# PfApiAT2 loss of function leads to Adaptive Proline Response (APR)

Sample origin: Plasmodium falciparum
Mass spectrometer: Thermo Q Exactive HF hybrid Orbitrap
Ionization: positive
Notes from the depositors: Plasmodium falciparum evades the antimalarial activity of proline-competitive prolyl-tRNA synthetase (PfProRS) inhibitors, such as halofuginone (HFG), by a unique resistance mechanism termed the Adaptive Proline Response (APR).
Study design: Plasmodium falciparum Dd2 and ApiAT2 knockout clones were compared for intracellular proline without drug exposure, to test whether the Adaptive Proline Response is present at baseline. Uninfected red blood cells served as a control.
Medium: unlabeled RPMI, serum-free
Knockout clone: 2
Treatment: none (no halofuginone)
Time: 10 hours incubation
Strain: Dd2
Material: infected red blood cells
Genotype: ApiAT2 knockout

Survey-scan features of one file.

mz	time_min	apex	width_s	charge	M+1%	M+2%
756.552	6.77	1.7e7	4	1	48	-
84.620	6.77	7.3e6	2	-	-	-
744.553	6.77	4.3e6	3	1	41	-
184.073	6.77	3.5e6	10	1	5	-
748.581	6.78	6.4e6	3	1	45	14
81.617	6.78	3.6e6	1	-	-	-
734.568	6.79	1.1e8	3	1	42	11
732.553	6.79	7.7e7	3	1	42	-
730.537	6.79	1.2e7	3	1	45	-
81.394	6.79	3.8e6	2	-	-	-
720.553	6.81	1.9e7	3	1	41	10
718.537	6.81	5.1e6	3	1	41	-
728.521	6.81	4.7e6	4	1	43	-
166.086	6.81	4.2e6	1	-	-	-
706.537	6.82	5.3e7	3	1	40	10
704.521	6.82	1.2e7	3	1	43	-
158.027	6.82	5.7e6	13	-	-	-
120.081	6.83	5.2e6	1	-	-	-
74.096	6.84	9.6e6	2	-	-	-
692.521	6.84	4.3e6	3	1	39	11
128.131	6.84	5.8e6	1	-	-	-
74.096	6.85	1.2e7	2	-	-	-
166.086	6.86	1.6e7	3	1	10	-
174.136	6.86	2.8e7	4	1	9	-
128.131	6.86	9.2e6	3	1	9	-
120.081	6.86	7.8e6	3	1	8	-
158.027	6.86	6.1e6	1	-	-	-
678.505	6.86	5.6e6	3	1	40	9
146.165	6.90	9.2e6	3	-	-	-
74.096	6.91	1.7e7	1	-	-	-
334.310	6.92	7.1e6	29	-	-	-
74.096	6.93	1.9e7	2	-	-	-
138.127	6.94	2.6e7	5	1	10	1
130.159	6.94	4.1e6	14	-	-	-
74.096	6.94	1.9e7	1	-	-	-
158.027	6.94	6.2e6	5	-	-	-
186.221	6.95	4.3e7	29	1	13	-
74.096	6.95	2.0e7	3	-	-	-
146.165	6.95	1.2e7	3	-	-	-
182.081	6.95	4.4e6	4	1	11	-
158.027	6.97	5.9e6	1	-	-	-
146.165	6.98	1.1e7	2	1	8	-
124.087	6.98	3.6e6	6	1	6	-
74.096	7.00	2.0e7	2	1	0	-
74.096	7.03	1.6e7	1	-	-	-
74.096	7.04	1.8e7	4	-	-	-
158.027	7.07	4.8e6	2	-	-	-
74.096	7.10	1.1e7	2	-	-	-
158.027	7.10	5.5e6	1	-	-	-
785.652	7.11	5.7e6	4	1	50	29
132.102	7.11	3.1e7	4	1	6	-
86.096	7.11	1.2e7	2	1	5	-
74.096	7.13	1.8e7	1	-	-	-
146.165	7.14	5.2e6	4	-	-	-
158.027	7.15	5.4e6	6	-	-	-
146.165	7.15	6.7e6	1	-	-	-
146.165	7.17	7.5e6	2	-	-	-
74.096	7.18	4.5e7	3	1	0	-
74.096	7.19	5.1e7	1	1	5	-
74.096	7.20	5.2e7	1	1	4	-
650.438	7.20	6.6e6	4	1	36	8
187.225	7.20	4.6e6	14	-	-	-
165.113	7.20	4.1e6	5	1	9	-
130.159	7.20	3.5e6	10	-	-	-
731.605	7.23	3.6e6	4	1	46	-
74.096	7.24	2.5e7	1	-	-	-
729.589	7.25	3.9e6	4	1	45	-
74.096	7.26	1.9e7	3	1	4	-
158.027	7.27	5.5e6	7	-	-	-
703.573	7.30	6.9e7	4	1	44	10
725.555	7.31	1.8e7	5	1	42	10
701.558	7.31	5.7e6	4	1	39	-
793.542	7.31	4.8e6	4	1	42	-
90.977	7.31	6.8e6	1	-	-	-
74.096	7.32	7.4e6	1	-	-	-
158.027	7.32	5.2e6	2	-	-	-
74.096	7.35	6.7e6	2	-	-	-
269.125	7.36	4.4e6	3	1	17	-
74.096	7.37	3.5e6	2	-	-	-
236.071	7.37	7.8e6	8	1	11	4
90.977	7.39	1.0e8	8	-	-	-
294.938	7.39	1.1e7	8	-	-	-
770.849	7.39	9.1e6	6	1	13	4
226.951	7.39	2.6e8	8	1	3	1
158.964	7.39	8.8e7	8	1	2	-
430.913	7.39	4.2e7	7	-	-	-
362.926	7.39	3.7e7	8	1	5	2
498.901	7.39	2.2e7	7	1	8	3
566.888	7.39	1.6e7	7	1	10	3
634.875	7.39	1.3e7	7	1	10	4
702.862	7.39	1.0e7	7	1	12	4
74.096	7.46	3.8e6	2	-	-	-
102.128	7.47	4.0e7	2	-	-	-
74.096	7.47	8.3e6	1	-	-	-
158.027	7.48	4.3e6	4	-	-	-
74.096	7.50	1.3e7	2	-	-	-
102.128	7.50	4.4e7	3	1	0	-
74.096	7.52	1.4e7	2	1	5	-
72.081	7.53	4.4e6	2	-	-	-
74.096	7.55	1.5e7	2	-	-	-
72.081	7.55	6.5e6	1	1	5	-
118.086	7.56	8.4e6	4	1	5	-
162.050	7.56	8.2e6	4	1	5	-
72.081	7.56	6.8e6	3	1	4	-
170.100	7.56	6.1e6	2	-	-	-
80.131	7.57	5.3e6	2	1	4	-
126.137	7.57	9.8e6	4	1	6	-
80.131	7.58	4.9e6	2	1	4	-
158.027	7.59	6.0e6	10	-	-	-
74.096	7.59	1.8e7	2	1	4	-
164.930	7.59	7.8e6	6	-	-	-
165.113	7.61	3.6e6	11	1	10	-
142.948	7.62	1.2e7	4	-	-	-
334.310	7.62	7.0e6	34	-	-	-
130.159	7.62	4.3e6	12	1	9	-
74.096	7.62	2.1e7	3	1	5	-
187.225	7.62	6.7e6	13	1	6	-
104.071	7.65	8.0e6	1	-	-	-
180.904	7.66	3.6e6	2	-	-	-
104.071	7.66	1.2e7	2	1	4	1
87.044	7.66	4.3e6	3	1	4	-
86.060	7.66	3.5e6	3	1	4	-
158.027	7.67	6.0e6	2	-	-	-
74.096	7.67	1.7e7	3	-	-	-
174.896	7.68	5.4e6	1	-	-	-
196.878	7.68	4.8e6	3	-	-	-
212.852	7.70	1.3e7	7	-	-	-
274.873	7.70	8.4e6	8	1	4	23
158.027	7.71	4.6e6	2	-	-	-
458.769	7.72	4.8e6	4	1	7	47
122.925	7.72	8.7e7	6	1	1	15
206.886	7.72	3.9e7	4	1	2	22
290.847	7.72	3.6e7	4	1	3	28
542.731	7.72	4.7e6	3	1	7	52
261.928	7.74	1.2e7	3	1	5	21
345.889	7.74	6.7e6	3	1	7	30
148.060	7.74	2.2e7	4	1	5	1
223.972	7.74	1.7e7	3	1	5	14
130.050	7.74	7.2e6	3	1	5	-
158.027	7.77	5.5e6	2	-	-	-
74.096	7.79	1.2e7	1	1	4	-
215.139	7.80	5.8e6	3	1	12	1
74.096	7.81	1.5e7	1	1	4	-
74.096	7.84	1.7e7	2	-	-	-
74.096	7.86	2.0e7	2	-	-	-
123.056	7.86	5.5e6	2	1	7	-
255.097	7.87	6.4e6	4	1	11	-
158.027	7.87	6.1e6	3	-	-	-
158.027	7.89	6.5e6	1	-	-	-
74.096	7.92	2.0e7	4	1	4	-
348.070	7.92	6.4e6	7	1	12	-
130.159	7.92	4.1e6	12	-	-	-
315.017	7.97	6.4e6	3	1	8	16
158.027	7.98	7.8e6	14	-	-	-
330.072	7.99	5.6e6	4	-	-	-
346.046	7.99	4.1e6	4	1	13	9
308.090	8.00	3.3e7	4	-	-	-
277.061	8.01	2.4e8	3	1	8	10
261.087	8.01	1.1e8	6	1	8	4
298.154	8.01	1.2e7	1	1	9	4
299.043	8.01	9.5e6	4	1	7	9
132.065	8.01	8.9e6	3	-	-	-
537.142	8.01	4.0e6	2	1	16	12
546.190	8.01	3.5e6	2	1	17	7
130.086	8.03	8.6e6	2	-	-	-
74.096	8.05	5.2e6	2	-	-	-
477.204	8.05	1.1e8	3	1	19	-
240.109	8.05	7.2e7	5	1	9	5
241.101	8.05	3.8e7	5	1	9	1
499.186	8.05	3.5e7	5	1	19	-
515.160	8.05	3.0e7	5	1	18	17
737.284	8.05	1.3e7	3	1	34	16
753.257	8.05	3.4e6	3	1	31	20
239.106	8.06	8.6e8	5	-	-	-
479.198	8.06	7.6e6	3	-	-	-
133.061	8.08	5.3e6	3	1	4	-
368.184	8.09	2.5e7	3	1	14	4
84.081	8.09	6.3e6	1	-	-	-
298.154	8.10	7.9e6	2	1	9	5
283.069	8.10	9.1e6	3	1	8	4
131.090	8.11	1.5e7	1	-	-	-
299.043	8.11	7.9e6	3	1	9	10
84.081	8.12	9.8e6	2	1	6	-
315.017	8.12	3.6e6	2	1	8	17
130.086	8.13	3.1e8	4	1	7	-
152.068	8.13	1.0e7	3	1	5	-
174.050	8.13	8.4e6	2	1	7	-
116.071	8.13	5.0e6	1	-	-	-
190.024	8.13	4.6e6	2	1	7	7
74.096	8.13	9.3e6	5	-	-	-
253.079	8.14	4.3e6	3	1	10	-
231.097	8.15	3.2e7	3	1	10	1
130.050	8.15	7.0e6	1	-	-	-
74.096	8.16	1.1e7	2	-	-	-
134.045	8.17	3.9e6	7	-	-	-
117.074	8.17	7.8e6	2	-	-	-
158.027	8.17	6.8e6	3	-	-	-
245.113	8.18	5.3e7	3	1	11	1
147.076	8.18	1.2e7	4	1	6	-
74.096	8.18	1.2e7	3	-	-	-
130.050	8.18	1.1e7	3	1	5	-
267.095	8.18	6.8e6	3	1	12	1
169.058	8.18	4.2e6	5	1	7	-
70.065	8.20	4.2e7	2	-	-	-
185.032	8.20	5.1e6	5	-	-	-
134.045	8.21	3.6e6	2	1	5	-
160.034	8.21	1.6e7	1	-	-	-
116.071	8.22	6.1e8	2	-	-	-
116.071	8.25	9.0e8	3	1	0	-
117.074	8.25	5.1e7	5	1	3	-
160.034	8.25	3.1e7	3	1	5	-
176.008	8.25	7.2e6	4	1	6	14
297.079	8.25	5.7e6	4	1	11	-
70.065	8.25	8.1e7	2	1	4	-
138.052	8.25	1.4e7	4	1	5	-
70.065	8.28	6.9e7	2	-	-	-
116.067	8.28	5.7e6	3	-	-	-
116.067	8.28	4.2e6	2	-	-	-
231.071	8.29	3.8e6	3	1	7	-
117.074	8.31	8.4e6	2	-	-	-
104.107	8.31	2.3e7	1	-	-	-
74.096	8.32	1.5e7	2	-	-	-
225.063	8.33	4.5e6	3	1	11	9
187.108	8.33	1.9e8	3	1	9	1
104.107	8.33	5.6e7	1	1	6	-
74.096	8.33	1.5e7	2	1	4	-
209.090	8.33	1.0e7	3	1	9	-
158.027	8.35	7.5e6	14	-	-	-
130.159	8.35	3.7e6	5	-	-	-
104.107	8.36	1.8e8	1	-	-	-
247.166	8.37	1.8e8	7	1	12	-
124.087	8.37	4.4e7	7	1	6	-
74.096	8.37	1.7e7	4	-	-	-
248.163	8.37	3.5e6	7	-	-	-
104.107	8.39	5.2e8	1	1	8	-
104.107	8.42	9.5e8	3	1	0	-
105.110	8.42	5.1e7	5	1	4	-
217.118	8.45	9.8e6	3	1	10	-
74.096	8.46	1.3e7	4	-	-	-
132.077	8.46	6.7e7	3	1	4	-
170.032	8.46	5.3e6	4	-	-	-
218.138	8.46	3.9e6	3	1	12	-
74.096	8.48	1.8e7	2	-	-	-
74.096	8.51	2.1e7	2	-	-	-
160.133	8.51	2.0e7	4	1	9	-
191.066	8.52	3.7e6	5	1	6	-
158.027	8.53	7.4e6	2	-	-	-
116.071	8.53	6.7e6	2	-	-	-
74.096	8.54	2.2e7	3	1	5	-
74.096	8.56	2.0e7	1	1	5	-
158.027	8.57	8.0e6	12	-	-	-
160.097	8.57	7.8e6	4	1	7	1
74.096	8.58	2.4e7	3	-	-	-
116.071	8.58	7.6e6	5	-	-	-
130.159	8.58	6.5e6	23	1	8	-
334.310	8.58	6.3e6	112	-	-	-
74.096	8.61	2.0e7	1	-	-	-
116.071	8.67	4.8e6	15	-	-	-
74.096	8.67	2.3e7	4	1	4	-
110.009	8.70	1.2e7	2	-	-	-
128.019	8.72	2.4e7	6	1	13	15
210.196	8.72	7.0e6	4	1	13	-
169.046	8.72	3.5e6	6	1	4	15
151.035	8.73	3.6e7	5	1	4	15
241.999	8.73	6.6e6	4	1	22	26
265.015	8.73	4.6e6	4	1	25	27
152.036	8.73	4.3e6	5	1	1	6
110.009	8.73	2.3e7	4	1	14	14
74.096	8.73	2.2e7	1	-	-	-
530.282	8.82	5.4e6	7	1	26	5
204.123	8.82	1.1e8	4	1	10	1
74.096	8.83	2.0e7	2	-	-	-
262.165	8.86	3.5e6	4	1	15	-
74.096	8.86	1.8e7	1	1	5	-
74.096	8.89	1.9e7	2	-	-	-
230.113	8.89	1.2e7	4	1	12	1
74.096	8.90	1.8e7	2	-	-	-
146.117	8.91	4.4e7	4	1	8	-
440.250	8.92	1.3e7	5	1	23	-
167.013	8.93	4.1e6	3	1	6	-
162.112	8.95	2.8e7	2	-	-	-
84.960	8.95	3.7e6	5	-	-	-
74.096	8.96	1.7e7	1	-	-	-
167.013	8.97	4.3e6	5	-	-	-
162.112	8.98	6.3e7	2	-	-	-
118.086	8.98	1.8e7	2	-	-	-
125.986	8.98	1.0e7	14	-	-	-
162.112	8.99	8.2e7	3	1	8	1
74.096	8.99	2.0e7	2	-	-	-
188.128	8.99	6.1e6	4	1	8	-
131.118	9.03	7.4e6	1	-	-	-
74.096	9.04	1.9e7	3	1	5	-
158.027	9.04	7.9e6	30	-	-	-
131.118	9.09	3.4e7	4	1	6	-
156.042	9.11	3.6e6	3	-	-	-
74.096	9.12	1.9e7	6	-	-	-
177.134	9.12	3.5e6	7	1	7	-
140.068	9.12	4.6e6	5	-	-	-
130.159	9.13	4.5e6	1	-	-	-
118.086	9.13	3.0e8	5	1	5	-
257.147	9.13	3.5e6	4	1	11	-
74.096	9.24	1.9e7	1	-	-	-
74.096	9.26	1.8e7	1	-	-	-
130.159	9.26	6.0e6	25	1	1	-
74.096	9.28	1.8e7	3	-	-	-
175.119	9.32	2.2e8	6	1	7	-
74.096	9.32	1.6e7	1	-	-	-
158.027	9.34	8.7e6	10	-	-	-
74.096	9.36	1.5e7	1	-	-	-
664.116	9.36	3.7e6	8	1	25	-
318.213	9.37	5.1e6	4	1	14	-
74.096	9.40	1.6e7	2	-	-	-
144.102	9.40	7.3e7	3	1	0	-
145.105	9.40	5.4e6	4	1	5	-
123.056	9.40	4.6e6	5	-	-	-
156.077	9.40	1.3e7	2	-	-	-
158.027	9.43	7.5e6	2	-	-	-
156.077	9.43	1.8e7	2	-	-	-
72.081	9.43	7.8e6	1	-	-	-
118.086	9.43	3.5e6	4	-	-	-
116.071	9.44	8.4e6	6	1	5	10
133.097	9.44	4.6e6	5	1	7	1
74.096	9.44	1.7e7	1	-	-	-
123.056	9.45	3.9e6	2	-	-	-
72.081	9.46	1.9e7	2	-	-	-
74.096	9.46	1.7e7	3	-	-	-
158.027	9.47	7.8e6	7	-	-	-
89.107	9.47	5.0e6	2	-	-	-
72.081	9.48	2.8e7	1	1	5	-
89.107	9.48	9.8e6	2	-	-	-
74.096	9.49	1.9e7	2	-	-	-
118.086	9.49	3.6e6	5	-	-	-
86.096	9.50	5.1e6	2	1	7	-
72.081	9.51	6.4e7	2	-	-	-
74.096	9.52	1.2e7	1	-	-	-
72.081	9.53	8.0e7	3	1	0	-
89.107	9.53	2.0e7	3	1	5	-
146.165	9.53	3.9e6	13	-	-	-
129.102	9.53	3.7e6	2	1	7	-
147.113	9.54	1.3e8	4	1	6	-
130.086	9.54	7.2e7	4	1	6	-
156.077	9.54	3.2e7	8	1	6	-
309.165	9.54	1.2e7	6	-	-	-
189.134	9.54	1.1e7	4	1	7	-
123.056	9.54	5.9e6	2	-	-	-
84.081	9.54	4.7e6	1	-	-	-
116.071	9.54	4.4e6	3	-	-	-
110.072	9.54	3.7e6	3	1	6	5
89.107	9.55	1.7e7	2	1	0	-
169.095	9.55	5.5e6	3	1	8	-
84.081	9.55	4.8e6	2	-	-	-
331.147	9.56	3.7e6	6	1	15	-
72.081	9.57	6.7e7	2	-	-	-
72.081	9.58	3.5e7	1	-	-	-
148.116	9.58	4.9e6	2	-	-	-
74.096	9.60	1.5e7	2	-	-	-
158.027	9.60	7.5e6	2	-	-	-
72.081	9.62	2.0e7	1	-	-	-
213.098	9.62	1.1e7	4	1	11	-
74.096	9.65	1.8e7	4	1	5	-
74.096	9.67	1.6e7	1	-	-	-
72.081	9.67	1.3e7	2	-	-	-
229.154	9.67	5.7e6	5	1	11	1
74.096	9.68	1.6e7	1	-	-	-
74.096	9.71	1.8e7	3	-	-	-
72.081	9.76	6.6e6	4	-	-	-
144.102	9.76	3.5e6	4	1	7	-
74.096	9.78	1.9e7	3	-	-	-
74.096	9.80	1.7e7	1	-	-	-
74.096	9.82	1.7e7	2	-	-	-
234.181	9.82	1.6e7	5	1	10	1
158.027	9.83	8.7e6	14	-	-	-
74.096	9.84	1.8e7	4	1	0	-
158.027	9.85	9.0e6	3	-	-	-
265.111	9.88	1.2e8	5	1	12	4
122.072	9.88	3.8e7	5	1	7	-
144.048	9.88	1.3e7	5	1	6	5
174.160	9.91	3.6e6	2	-	-	-
74.096	9.92	1.7e7	1	1	5	-
158.027	9.92	7.9e6	3	-	-	-
188.175	9.93	4.7e7	7	1	10	-
74.096	9.93	1.8e7	1	1	5	-
74.096	9.94	1.9e7	3	-	-	-
203.150	9.96	1.9e7	5	1	8	-
74.096	9.97	1.6e7	2	-	-	-
158.027	9.98	7.9e6	5	-	-	-
74.096	10.01	1.8e7	5	-	-	-
74.096	10.10	1.8e7	3	-	-	-
146.165	10.14	3.7e6	7	-	-	-
74.096	10.16	1.8e7	2	-	-	-
74.096	10.17	1.7e7	1	-	-	-
74.096	10.18	1.8e7	2	-	-	-
74.096	10.20	1.7e7	1	-	-	-
74.096	10.22	1.8e7	5	-	-	-
74.096	10.28	1.6e7	1	-	-	-
244.165	10.28	2.0e7	3	1	12	1
158.027	10.31	8.5e6	19	-	-	-
74.096	10.37	1.8e7	2	-	-	-
74.096	10.39	1.7e7	1	1	5	-
74.096	10.40	1.8e7	1	-	-	-
